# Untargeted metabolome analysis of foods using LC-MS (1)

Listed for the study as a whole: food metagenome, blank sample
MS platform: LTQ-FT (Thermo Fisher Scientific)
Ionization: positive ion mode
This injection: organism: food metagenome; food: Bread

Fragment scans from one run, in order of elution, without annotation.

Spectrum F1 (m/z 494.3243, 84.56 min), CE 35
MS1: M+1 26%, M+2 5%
184.000 : 31, 185.065 : 3, 476.404 : 74, 477.372 : 100

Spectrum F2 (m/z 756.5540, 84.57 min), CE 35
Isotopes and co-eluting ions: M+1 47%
299.208 : 38, 409.181 : 14, 451.364 : 13, 614.364 : 32, 615.717 : 100, 707.473 : 13, 738.311 : 23, 740.412 : 14, 743.203 : 12

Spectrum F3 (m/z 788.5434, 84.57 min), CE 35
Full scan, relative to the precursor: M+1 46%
603.488 : 48, 604.627 : 100, 770.766 : 2

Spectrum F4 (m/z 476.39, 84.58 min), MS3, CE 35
153.113 : 2, 162.975 : 3, 166.046 : 4, 181.032 : 100, 184.037 : 3, 190.621 : 2, 198.944 : 4, 219.150 : 12, 275.363 : 3, 281.291 : 2, 293.380 : 5, 417.336 : 71

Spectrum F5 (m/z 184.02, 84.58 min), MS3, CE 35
60.017 : 18, 86.044 : 100, 124.975 : 55, 166.146 : 10

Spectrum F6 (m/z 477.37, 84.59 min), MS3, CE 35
162.892 : 5, 180.979 : 70, 181.991 : 13, 219.206 : 4, 220.453 : 3, 335.115 : 3, 417.247 : 12, 418.312 : 100

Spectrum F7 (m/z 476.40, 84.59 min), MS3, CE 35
162.951 : 6, 165.954 : 3, 180.952 : 100, 181.947 : 5, 198.882 : 3, 209.168 : 3, 219.275 : 5, 220.118 : 4, 234.977 : 2, 237.114 : 6, 293.290 : 3, 417.298 : 71, 418.263 : 7

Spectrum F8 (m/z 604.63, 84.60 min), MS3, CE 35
189.089 : 85, 228.074 : 52, 245.325 : 71, 249.362 : 43, 263.413 : 57, 264.445 : 66, 265.271 : 82, 266.507 : 100, 286.648 : 34, 319.503 : 39, 321.111 : 23, 412.644 : 88, 495.947 : 30, 512.483 : 39, 559.662 : 18

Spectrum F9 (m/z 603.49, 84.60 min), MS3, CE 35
263.163 : 21, 265.265 : 100, 339.632 : 36, 341.358 : 12, 511.499 : 18

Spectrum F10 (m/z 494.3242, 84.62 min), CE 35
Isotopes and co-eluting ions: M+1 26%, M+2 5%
184.107 : 19, 476.380 : 100

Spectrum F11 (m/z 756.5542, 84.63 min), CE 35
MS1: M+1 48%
312.070 : 28, 331.193 : 19, 459.779 : 31, 482.036 : 12, 496.422 : 67, 500.233 : 35, 509.534 : 26, 571.396 : 8, 582.760 : 25, 614.431 : 100, 615.536 : 30, 637.247 : 16, 681.781 : 25, 697.276 : 15, 702.155 : 20, 720.503 : 16

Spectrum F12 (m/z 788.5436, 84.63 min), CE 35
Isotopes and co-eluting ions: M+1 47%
603.506 : 38, 604.630 : 100

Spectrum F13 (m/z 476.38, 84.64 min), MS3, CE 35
162.955 : 5, 166.080 : 2, 181.006 : 100, 199.090 : 4, 219.290 : 4, 281.357 : 10, 293.528 : 3, 417.310 : 94

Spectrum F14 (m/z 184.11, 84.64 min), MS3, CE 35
59.966 : 2, 86.025 : 100, 124.997 : 46, 165.981 : 19

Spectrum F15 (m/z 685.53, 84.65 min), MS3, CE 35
309.640 : 8, 433.658 : 18, 502.297 : 25, 626.410 : 100

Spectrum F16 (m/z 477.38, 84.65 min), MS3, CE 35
160.146 : 9, 165.836 : 5, 180.933 : 82, 181.962 : 29, 199.290 : 5, 219.162 : 5, 220.016 : 8, 237.945 : 11, 258.351 : 5, 264.314 : 8, 282.084 : 8, 293.547 : 15, 417.294 : 17, 418.290 : 100

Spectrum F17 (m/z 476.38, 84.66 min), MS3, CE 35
181.065 : 100, 182.068 : 43, 183.913 : 5, 199.133 : 20, 219.337 : 22, 236.676 : 9, 273.751 : 9, 275.408 : 5, 385.888 : 7, 417.167 : 91, 418.259 : 74

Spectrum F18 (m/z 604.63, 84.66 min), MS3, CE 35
211.953 : 37, 216.881 : 69, 219.029 : 31, 245.297 : 53, 246.825 : 24, 248.290 : 26, 261.272 : 20, 264.296 : 30, 265.311 : 100, 266.280 : 100, 286.139 : 20, 302.624 : 20, 322.237 : 50, 340.395 : 20, 342.625 : 31, 418.061 : 41

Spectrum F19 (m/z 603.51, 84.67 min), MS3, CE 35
245.169 : 20, 265.099 : 13, 303.305 : 38, 319.336 : 22, 389.269 : 31, 402.981 : 100

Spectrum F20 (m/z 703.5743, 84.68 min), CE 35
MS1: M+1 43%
390.388 : 2, 541.508 : 5, 577.475 : 3, 626.635 : 7, 685.462 : 100

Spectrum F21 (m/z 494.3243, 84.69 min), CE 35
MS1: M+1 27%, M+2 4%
183.970 : 27, 185.051 : 4, 476.387 : 72, 477.447 : 100

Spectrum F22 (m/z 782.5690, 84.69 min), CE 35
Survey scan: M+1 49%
262.049 : 24, 276.723 : 7, 318.141 : 15, 374.184 : 20, 381.251 : 30, 412.027 : 37, 493.549 : 22, 500.421 : 85, 520.761 : 24, 522.487 : 17, 550.127 : 23, 561.427 : 34, 582.883 : 25, 607.200 : 10, 608.395 : 24, 618.220 : 54, 637.282 : 12, 736.734 : 73, 747.327 : 100, 757.149 : 19, 764.737 : 24

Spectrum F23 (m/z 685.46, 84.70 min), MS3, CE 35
264.631 : 9, 311.884 : 14, 516.827 : 7, 626.512 : 100

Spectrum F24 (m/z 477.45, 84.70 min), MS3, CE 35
166.037 : 4, 181.006 : 83, 182.007 : 35, 199.923 : 2, 209.174 : 2, 237.281 : 6, 238.057 : 4, 276.323 : 4, 292.103 : 4, 294.113 : 3, 417.209 : 28, 418.345 : 100, 433.129 : 7, 449.398 : 6, 459.608 : 4

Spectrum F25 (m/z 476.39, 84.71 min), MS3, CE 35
177.246 : 3, 180.931 : 100, 182.127 : 3, 199.137 : 3, 208.784 : 2, 219.089 : 4, 219.945 : 3, 293.240 : 2, 417.282 : 48, 418.419 : 13

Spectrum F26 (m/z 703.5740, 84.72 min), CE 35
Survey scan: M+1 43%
364.222 : 12, 577.827 : 2, 626.751 : 5, 685.545 : 100

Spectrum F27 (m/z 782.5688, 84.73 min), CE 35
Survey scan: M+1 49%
244.232 : 7, 356.953 : 13, 435.294 : 14, 444.204 : 7, 466.382 : 14, 478.513 : 5, 500.563 : 100, 502.382 : 10, 518.552 : 30, 528.730 : 23, 540.428 : 12, 553.573 : 10, 593.792 : 15, 596.913 : 22, 642.513 : 9, 695.040 : 8, 697.657 : 13, 721.627 : 17, 737.003 : 69, 747.652 : 12, 762.577 : 32, 764.066 : 22

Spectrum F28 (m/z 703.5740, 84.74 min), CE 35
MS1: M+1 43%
366.324 : 3, 369.046 : 3, 405.366 : 8, 494.550 : 3, 521.483 : 4, 543.255 : 3, 563.503 : 6, 564.476 : 3, 579.824 : 5, 605.941 : 8, 617.414 : 2, 627.019 : 3, 627.732 : 3, 659.145 : 3, 660.180 : 2, 669.601 : 3, 686.553 : 100, 687.577 : 39

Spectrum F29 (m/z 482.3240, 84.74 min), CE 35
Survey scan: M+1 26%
183.987 : 93, 464.372 : 100

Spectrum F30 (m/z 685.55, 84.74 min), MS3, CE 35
264.400 : 33, 502.583 : 100, 625.933 : 9, 626.543 : 23

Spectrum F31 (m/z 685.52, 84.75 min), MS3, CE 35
252.763 : 7, 502.664 : 52, 626.417 : 100

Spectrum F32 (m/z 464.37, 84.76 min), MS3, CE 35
163.108 : 4, 269.299 : 5, 405.238 : 100

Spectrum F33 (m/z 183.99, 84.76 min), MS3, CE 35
59.856 : 19, 85.965 : 100, 104.087 : 4, 124.940 : 59, 165.995 : 22

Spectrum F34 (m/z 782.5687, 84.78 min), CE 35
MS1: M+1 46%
261.867 : 20, 399.824 : 61, 500.226 : 32, 518.403 : 19, 522.688 : 100, 587.549 : 70, 594.477 : 47, 716.594 : 81, 719.780 : 32

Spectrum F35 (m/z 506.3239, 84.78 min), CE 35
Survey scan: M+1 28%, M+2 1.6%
169.980 : 100, 337.345 : 74, 439.321 : 3, 488.337 : 48

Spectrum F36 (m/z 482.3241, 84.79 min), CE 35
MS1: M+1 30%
184.060 : 100, 464.386 : 99

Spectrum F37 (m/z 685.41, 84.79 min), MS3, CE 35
236.201 : 11, 502.516 : 63, 503.220 : 14, 626.450 : 100, 673.982 : 14

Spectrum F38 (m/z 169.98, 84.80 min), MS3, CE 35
72.005 : 100, 83.395 : 3, 136.095 : 4

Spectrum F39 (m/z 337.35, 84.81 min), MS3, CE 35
95.173 : 24, 106.886 : 15, 119.182 : 80, 120.855 : 34, 136.868 : 45, 150.878 : 20, 162.918 : 100, 174.965 : 27, 181.086 : 22, 187.376 : 27, 245.003 : 38, 263.167 : 52

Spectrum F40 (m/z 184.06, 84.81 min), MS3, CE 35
59.928 : 6, 86.003 : 100, 125.065 : 56, 166.130 : 4

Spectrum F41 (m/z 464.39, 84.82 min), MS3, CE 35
163.056 : 4, 281.509 : 5, 405.360 : 100

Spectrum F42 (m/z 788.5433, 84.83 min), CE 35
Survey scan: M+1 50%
603.518 : 100

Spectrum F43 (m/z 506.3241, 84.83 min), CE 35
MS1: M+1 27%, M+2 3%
169.971 : 100, 337.309 : 68, 470.999 : 3, 488.283 : 29

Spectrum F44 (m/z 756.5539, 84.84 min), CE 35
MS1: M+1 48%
304.342 : 54, 313.251 : 20, 322.688 : 40, 452.408 : 50, 478.369 : 68, 500.398 : 61, 501.854 : 81, 589.797 : 63, 615.451 : 24, 669.680 : 100, 697.444 : 20, 738.930 : 31

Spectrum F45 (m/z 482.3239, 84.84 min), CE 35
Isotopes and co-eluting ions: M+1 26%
184.022 : 98, 464.370 : 100

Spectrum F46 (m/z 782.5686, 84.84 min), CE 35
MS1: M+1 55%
291.272 : 18, 469.042 : 35, 492.939 : 35, 500.469 : 11, 508.781 : 29, 522.244 : 59, 527.521 : 26, 537.850 : 20, 642.585 : 16, 696.891 : 58, 723.656 : 100, 727.759 : 16

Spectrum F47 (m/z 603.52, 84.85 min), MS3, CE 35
171.159 : 11, 175.289 : 30, 189.153 : 28, 205.313 : 17, 221.213 : 31, 233.318 : 47, 235.474 : 38, 244.656 : 18, 249.113 : 17, 263.312 : 94, 265.339 : 100, 267.124 : 63, 301.123 : 39, 319.426 : 73, 325.574 : 20, 341.456 : 51, 382.751 : 10, 389.605 : 16, 501.367 : 18, 511.571 : 17, 529.538 : 69, 547.274 : 26

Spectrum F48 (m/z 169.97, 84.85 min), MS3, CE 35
71.943 : 100

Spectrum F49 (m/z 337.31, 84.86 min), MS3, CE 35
105.213 : 13, 107.070 : 13, 108.789 : 90, 110.993 : 12, 117.090 : 26, 121.054 : 38, 125.026 : 35, 132.894 : 81, 135.323 : 16, 139.111 : 17, 140.743 : 18, 147.155 : 17, 149.051 : 25, 163.182 : 78, 169.037 : 28, 179.138 : 44, 187.342 : 26, 245.312 : 100, 263.255 : 85, 319.419 : 78

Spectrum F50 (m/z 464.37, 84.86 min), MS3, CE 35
132.202 : 2, 162.955 : 2, 181.223 : 2, 269.256 : 5, 405.329 : 100

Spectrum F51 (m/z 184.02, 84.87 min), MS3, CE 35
59.957 : 4, 70.989 : 4, 85.903 : 100, 124.954 : 40, 166.077 : 18, 175.472 : 2

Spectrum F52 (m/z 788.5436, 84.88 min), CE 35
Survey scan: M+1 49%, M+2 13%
603.516 : 100

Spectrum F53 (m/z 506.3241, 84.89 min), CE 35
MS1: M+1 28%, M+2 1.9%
170.023 : 94, 337.262 : 100, 488.306 : 49

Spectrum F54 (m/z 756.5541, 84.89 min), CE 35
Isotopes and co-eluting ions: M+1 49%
263.141 : 64, 460.531 : 88, 479.526 : 70, 484.312 : 85, 500.230 : 75, 531.474 : 36, 587.818 : 31, 641.506 : 100, 723.583 : 35

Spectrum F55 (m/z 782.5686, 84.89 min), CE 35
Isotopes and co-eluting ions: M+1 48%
223.097 : 30, 262.310 : 75, 478.569 : 35, 486.513 : 32, 501.471 : 27, 504.241 : 100, 509.344 : 28, 518.312 : 49, 522.321 : 29, 545.190 : 11, 555.348 : 12, 593.229 : 74, 603.311 : 56, 613.290 : 33, 655.292 : 19, 697.504 : 10, 747.634 : 39, 760.614 : 61, 764.303 : 21, 765.395 : 34

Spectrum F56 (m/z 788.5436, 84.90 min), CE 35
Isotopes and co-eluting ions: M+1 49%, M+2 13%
489.266 : 3, 527.593 : 4, 603.876 : 22, 604.714 : 78, 605.566 : 100, 729.369 : 5, 771.029 : 3, 772.526 : 3, 773.385 : 2

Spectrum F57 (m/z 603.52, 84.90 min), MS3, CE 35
176.900 : 13, 183.682 : 6, 189.171 : 6, 203.206 : 10, 207.225 : 16, 217.155 : 6, 231.405 : 16, 245.085 : 33, 247.279 : 40, 263.215 : 70, 265.216 : 100, 267.047 : 27, 283.220 : 16, 319.088 : 43, 321.380 : 21, 323.553 : 10, 339.069 : 11, 341.399 : 38, 353.848 : 11, 511.403 : 16, 529.553 : 47, 547.380 : 27

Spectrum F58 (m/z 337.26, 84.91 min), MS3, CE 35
121.173 : 85, 147.218 : 30, 160.924 : 100, 172.638 : 33, 182.767 : 28

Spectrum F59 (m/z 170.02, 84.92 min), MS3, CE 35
71.939 : 100

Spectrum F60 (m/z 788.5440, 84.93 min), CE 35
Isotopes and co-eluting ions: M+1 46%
603.546 : 100

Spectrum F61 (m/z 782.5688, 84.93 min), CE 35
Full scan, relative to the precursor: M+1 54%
519.301 : 100, 598.689 : 25

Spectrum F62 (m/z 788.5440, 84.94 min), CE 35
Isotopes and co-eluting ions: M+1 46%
603.440 : 20, 604.567 : 26, 605.518 : 100, 731.564 : 2, 772.494 : 8

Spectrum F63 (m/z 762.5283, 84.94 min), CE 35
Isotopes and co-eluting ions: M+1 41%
505.928 : 5, 517.407 : 2, 577.596 : 100, 633.156 : 3, 726.753 : 3, 744.393 : 3
